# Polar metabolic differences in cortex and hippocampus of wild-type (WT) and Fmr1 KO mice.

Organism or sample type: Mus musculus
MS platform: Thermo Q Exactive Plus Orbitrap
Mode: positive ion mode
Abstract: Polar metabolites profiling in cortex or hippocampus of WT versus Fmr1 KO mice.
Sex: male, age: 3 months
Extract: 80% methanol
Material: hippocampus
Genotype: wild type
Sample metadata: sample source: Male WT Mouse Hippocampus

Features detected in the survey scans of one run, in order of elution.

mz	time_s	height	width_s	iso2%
316.284	448	5.0e4	10	-
203.052	450	3.0e5	19	-
291.155	450	2.3e5	19	-
773.901	450	1.5e5	9	-
429.208	450	1.2e5	22	-
340.197	450	1.1e5	20	-
232.043	450	1.0e5	29	-
291.021	450	8.5e4	13	-
384.149	450	6.8e4	23	-
372.083	450	6.2e4	12	-
179.048	450	5.4e4	12	-
384.083	450	5.0e4	9	-
309.094	450	4.9e4	13	-
118.083	450	4.4e4	9	-
406.132	451	4.8e5	20	-
201.016	451	1.9e5	17	-
322.106	451	1.8e5	22	-
275.135	451	1.5e5	25	-
738.679	451	1.4e5	10	-
162.076	451	8.5e4	12	-
222.998	451	8.3e4	12	-
255.107	451	8.1e4	17	-
249.116	451	6.9e4	10	-
298.097	451	6.5e4	13	-
143.154	451	6.2e4	12	-
172.116	453	1.2e5	33	-
304.096	453	7.4e4	13	-
488.177	453	6.0e4	9	-
118.082	453	5.9e4	19	-
293.063	454	3.9e5	16	-
422.105	454	1.1e5	19	-
825.479	454	1.0e5	19	-
738.771	454	8.4e4	15	-
82.066	454	4.9e4	7	-
123.041	456	5.5e5	111	-
248.113	456	5.2e5	19	-
855.100	456	6.2e4	12	-
157.134	456	5.8e4	13	-
187.108	457	1.2e5	17	-
212.087	457	8.3e4	10	-
236.113	457	6.6e4	13	-
351.158	457	6.3e4	12	-
233.149	457	6.1e4	10	-
192.050	459	1.7e5	38	-
176.128	459	1.5e5	19	-
640.045	459	1.2e5	20	-
130.050	459	9.8e4	28	-
260.171	459	9.2e4	16	-
212.084	459	8.8e4	23	-
402.094	460	2.0e5	14	-
350.101	460	1.3e5	25	-
279.047	460	8.2e4	12	-
213.084	460	7.4e4	6	-
229.118	460	5.7e4	20	-
159.157	460	5.4e4	15	-
314.084	462	2.0e5	16	-
163.112	462	1.6e5	28	-
128.071	462	1.3e5	62	-
354.076	462	9.3e4	12	-
401.214	462	8.0e4	12	-
174.076	463	2.8e5	16	-
284.197	463	1.9e5	56	-
219.098	463	1.7e5	19	-
715.352	463	9.1e4	9	-
689.202	464	3.9e5	13	-
814.145	464	3.3e5	9	-
247.140	464	2.5e5	17	-
252.144	464	2.2e5	17	-
589.198	464	1.5e5	9	-
337.160	464	1.5e5	10	-
157.097	464	1.2e5	13	-
296.066	466	5.7e5	13	-
768.121	466	5.6e5	29	-
308.091	466	4.3e5	42	-
276.191	466	3.7e5	13	-
746.217	466	3.2e5	9	-
349.117	466	3.1e5	19	-
214.099	466	1.2e5	33	-
346.106	466	1.1e5	7	-
361.087	467	5.2e5	14	-
746.300	467	4.8e5	13	-
666.131	467	4.7e5	17	-
355.170	467	2.7e5	12	-
192.065	467	1.3e5	10	-
161.092	467	1.3e5	10	-
110.071	469	4.4e5	9	-
258.136	469	4.4e5	17	-
258.079	469	3.5e5	13	-
258.071	469	2.4e5	11	-
290.134	469	2.0e5	10	-
171.100	469	1.3e5	14	-
125.000	470	5.0e5	16	-
814.053	470	3.6e5	10	-
688.816	470	3.4e5	11	-
231.145	470	1.4e5	11	-
746.466	472	5.2e5	13	-
106.087	472	4.1e5	16	-
814.234	472	3.4e5	14	-
262.102	472	2.6e5	13	-
345.077	472	2.3e5	10	-
426.047	473	3.8e5	14	-
559.157	473	3.6e5	9	-
132.058	473	2.6e5	7	-
249.155	476	5.4e5	31	-
695.132	476	5.3e5	13	-
307.083	477	3.9e5	10	-
91.053	490	3.5e5	26	-
72.056	492	5.4e5	23	-
264.143	493	5.5e5	20	-
135.084	496	5.0e5	34	-
72.056	499	4.1e5	7	-
689.122	499	3.7e5	20	-
230.096	501	5.5e5	18	-
169.058	501	4.5e5	10	-
367.149	501	3.8e5	18	-
120.066	503	5.2e5	16	-
689.046	503	4.6e5	14	-
130.038	503	2.0e5	16	-
189.123	504	5.1e5	13	-
397.105	504	1.9e5	7	-
148.004	506	4.9e5	25	-
746.549	506	3.6e5	10	-
112.040	506	2.1e5	11	-
171.076	507	5.3e5	14	-
173.092	507	2.9e5	14	-
85.042	507	2.6e5	8	-
202.180	507	1.9e5	28	-
683.133	508	2.2e5	20	-
398.032	508	1.7e5	13	-
628.075	508	1.7e5	10	-
95.013	508	1.5e5	13	-
143.048	508	1.3e5	10	-
152.038	510	3.5e5	14	-
172.060	510	2.8e5	18	-
751.093	510	2.5e5	11	-
147.095	511	3.9e5	13	-
167.048	511	2.9e5	14	-
126.036	513	3.2e5	7	-
130.065	513	2.5e5	13	-
425.044	513	2.2e5	16	-
142.032	513	1.1e5	18	-
523.104	514	4.2e5	11	-
87.041	516	3.4e5	6	-
210.087	516	2.8e5	16	-
308.109	516	2.6e5	11	-
273.075	516	1.9e5	16	-
773.075	516	1.5e5	10	-
433.105	516	1.5e5	11	-
229.085	516	1.4e5	10	-
104.081	517	2.3e5	14	-
107.049	517	1.8e5	54	-
87.036	517	1.7e5	18	-
237.163	517	1.3e5	18	-
146.165	518	1.9e5	50	-
228.232	518	1.5e5	189	-
112.076	518	1.4e5	13	-
200.184	518	1.2e5	17	-
746.299	520	3.6e5	14	-
130.086	520	2.2e5	20	-
79.042	521	4.8e5	23	-
148.054	521	3.5e5	8	-
215.154	521	2.5e5	11	-
291.064	521	2.0e5	25	-
746.547	521	1.6e5	8	-
233.059	523	5.0e5	25	-
104.076	523	3.5e5	14	-
746.383	523	2.6e5	31	-
183.994	523	2.3e5	23	-
70.037	523	2.2e5	21	-
290.080	523	2.0e5	18	-
76.022	523	1.6e5	21	-
194.084	523	1.5e5	17	-
443.134	523	1.4e5	16	-
77.022	523	1.0e5	10	-
100.076	523	8.6e4	8	-
105.068	524	5.1e5	20	-
384.114	524	4.5e5	25	-
104.059	524	3.7e5	17	-
298.096	524	3.4e5	20	-
162.022	524	3.2e5	23	-
184.089	524	3.1e5	21	-
104.078	524	2.9e5	8	-
166.063	524	2.6e5	25	-
315.142	524	1.9e5	28	-
104.037	524	1.8e5	17	-
91.030	524	1.4e5	18	-
148.047	524	1.2e5	21	-
82.066	524	1.1e5	8	-
271.103	524	8.3e4	8	-
184.058	525	4.1e5	27	-
128.071	525	2.3e5	27	-
615.174	525	1.4e5	8	-
131.118	525	1.2e5	14	-
87.047	527	4.6e5	17	-
346.047	527	2.2e5	18	-
264.047	527	1.9e5	28	-
239.148	527	1.1e5	86	-
184.098	528	5.7e5	11	-
184.087	528	5.6e5	17	-
491.157	528	3.6e5	13	-
401.139	528	3.6e5	18	-
184.051	528	3.5e5	13	-
184.091	528	3.5e5	10	-
89.049	528	2.7e5	21	-
85.042	528	1.6e5	16	-
148.050	528	1.6e5	11	-
148.041	528	1.5e5	11	-
813.962	528	1.3e5	17	-
130.065	528	1.1e5	7	-
264.054	528	1.0e5	10	-
688.892	530	3.9e5	11	-
105.077	530	3.1e5	17	-
184.153	530	2.6e5	16	-
399.129	530	2.0e5	7	-
263.054	530	1.9e5	10	-
222.029	530	1.7e5	13	-
124.059	530	1.3e5	13	-
131.034	531	4.6e5	23	-
70.029	531	3.8e5	18	-
178.059	531	2.5e5	21	-
427.105	531	2.3e5	11	-
746.634	531	2.1e5	7	-
395.161	531	1.9e5	14	-
130.045	532	3.9e5	13	-
814.143	532	3.1e5	6	-
148.068	532	2.6e5	18	-
263.049	532	1.7e5	7	-
118.065	532	1.2e5	13	-
168.044	534	2.8e5	20	-
98.024	534	2.5e5	20	-
148.043	534	2.4e5	14	-
89.043	534	2.2e5	24	-
611.102	534	1.7e5	10	-
117.038	534	1.1e5	20	-
238.045	535	2.1e5	17	-
136.049	535	1.8e5	28	-
211.056	535	1.7e5	20	-
176.047	535	1.6e5	10	-
388.342	535	1.3e5	83	-
582.060	535	1.2e5	10	-
85.029	537	4.5e5	28	-
130.045	537	3.2e5	21	-
617.697	537	2.4e5	13	-
221.113	537	1.3e5	24	-
111.056	537	1.3e5	27	-
799.032	538	3.2e5	20	-
130.055	538	3.2e5	13	-
340.027	538	2.4e5	23	-
76.040	538	2.4e5	17	-
336.140	538	1.9e5	18	-
84.047	538	1.7e5	13	-
345.077	538	1.5e5	10	-
98.097	538	1.4e5	152	-
264.039	538	1.4e5	16	-
171.076	538	1.4e5	18	-
184.181	538	1.2e5	49	-
157.074	540	2.9e5	20	-
115.087	540	2.3e5	20	-
284.053	540	1.8e5	26	-
562.082	540	1.5e5	21	-
114.055	540	1.5e5	24	-
163.079	540	1.3e5	18	-
224.103	541	4.5e5	20	-
116.071	541	3.8e5	24	-
746.549	541	1.9e5	11	-
287.123	541	1.6e5	24	-
134.040	541	1.3e5	20	-
113.071	542	5.1e5	17	-
93.045	542	3.8e5	20	-
249.054	542	3.7e5	21	-
798.976	542	2.0e5	17	-
242.126	542	1.9e5	16	-
618.073	544	4.1e5	32	-
95.061	544	3.7e5	20	-
188.055	544	2.7e5	20	-
450.018	544	2.7e5	20	-
173.021	544	2.3e5	27	-
98.060	544	2.1e5	17	-
156.070	544	2.1e5	10	-
218.113	544	2.0e5	16	-
706.225	545	2.2e5	19	-
689.047	545	2.0e5	29	-
706.368	545	1.6e5	23	-
422.105	545	1.1e5	13	-
170.093	545	1.1e5	9	-
759.281	547	3.8e5	14	-
249.063	547	2.5e5	19	-
688.970	547	2.4e5	14	-
378.070	547	2.0e5	9	-
96.045	547	1.9e5	20	-
158.081	547	1.4e5	13	-
360.060	547	1.2e5	14	-
187.001	547	1.2e5	17	-
617.948	548	4.2e5	40	-
759.229	548	2.3e5	23	-
245.060	548	1.7e5	37	-
511.096	548	1.3e5	19	-
131.118	548	1.2e5	146	-
118.065	548	1.0e5	55	-
310.113	550	1.9e5	17	-
212.091	550	1.5e5	13	-
405.009	550	1.3e5	22	-
125.038	550	8.8e4	19	-
124.041	550	8.0e4	7	-
212.043	551	5.3e5	21	-
162.112	551	3.6e5	9	-
245.113	551	2.9e5	19	-
271.104	551	2.2e5	23	-
705.938	551	1.9e5	16	-
458.080	551	1.8e5	9	-
408.090	551	1.6e5	12	-
843.367	551	1.4e5	28	-
798.872	551	1.3e5	9	-
168.065	551	1.2e5	21	-
608.088	552	5.5e5	23	-
138.055	552	4.7e5	24	-
205.082	552	3.4e5	16	-
113.000	552	2.3e5	17	-
215.103	552	2.1e5	16	-
297.034	552	2.0e5	14	-
282.118	552	1.9e5	17	-
292.102	552	1.5e5	20	-
347.025	552	1.1e5	12	-
270.100	552	1.0e5	12	-
146.027	554	4.0e5	25	-
97.029	554	3.8e5	42	-
615.154	554	1.9e5	19	-
630.070	554	1.4e5	16	-
884.628	554	1.1e5	12	-
417.377	554	9.1e4	46	-
259.092	554	7.5e4	12	-
120.102	554	6.5e4	20	-
706.081	555	1.9e5	39	-
164.128	555	9.8e4	12	-
97.076	557	1.6e5	83	-
274.092	557	1.3e5	22	-
320.110	557	9.4e4	9	-
617.822	558	3.5e5	42	-
618.198	558	3.4e5	26	-
234.077	558	1.1e5	22	-
371.036	560	1.9e5	16	-
124.087	560	8.2e4	19	-
112.112	560	8.1e4	13	-
262.103	561	2.6e5	28	-
205.022	561	1.4e5	13	-
808.243	561	1.1e5	10	-
128.071	561	6.4e4	15	-
148.071	563	2.1e5	16	-
191.066	563	1.6e5	19	-
164.008	564	4.8e5	23	-
799.296	564	1.8e5	12	-
343.012	564	1.4e5	13	-
799.032	564	1.4e5	16	-
120.966	564	1.2e5	22	-
948.721	564	7.4e4	12	-
83.086	564	5.9e4	10	-
722.934	565	1.9e5	7	-
752.622	565	9.6e4	13	-
689.279	565	9.1e4	15	-
259.129	565	7.6e4	13	-
305.027	567	2.7e5	16	-
220.004	567	2.5e5	20	-
772.690	567	2.0e5	16	-
759.131	567	1.6e5	17	-
798.979	567	1.2e5	13	-
631.092	567	8.4e4	7	-
618.324	568	2.5e5	39	-
843.533	568	2.4e5	10	-
843.476	568	2.4e5	17	-
799.084	568	2.0e5	25	-
746.382	568	1.5e5	17	-
424.064	568	1.3e5	15	-
758.981	568	1.2e5	13	-
175.083	568	8.6e4	13	-
353.114	568	6.4e4	6	-
799.138	570	1.8e5	17	-
799.189	570	1.6e5	7	-
422.978	570	1.0e5	10	-
142.032	570	5.8e4	9	-
384.115	571	3.1e5	19	-
235.092	571	2.5e5	20	-
798.925	571	2.0e5	15	-
330.129	571	1.7e5	22	-
843.590	571	1.2e5	13	-
84.081	571	8.8e4	32	-
428.275	571	8.1e4	13	-
384.150	573	1.9e5	16	-
723.126	573	1.6e5	16	-
892.916	573	1.4e5	23	-
299.970	573	1.3e5	13	-
688.137	573	6.6e4	15	-
813.253	574	1.5e5	10	-
545.987	574	1.1e5	10	-
293.098	574	9.0e4	20	-
213.016	574	8.8e4	13	-
286.958	574	7.1e4	27	-
217.082	574	6.1e4	12	-
247.129	576	4.3e5	19	-
338.076	576	2.6e5	16	-
276.084	576	2.2e5	14	-
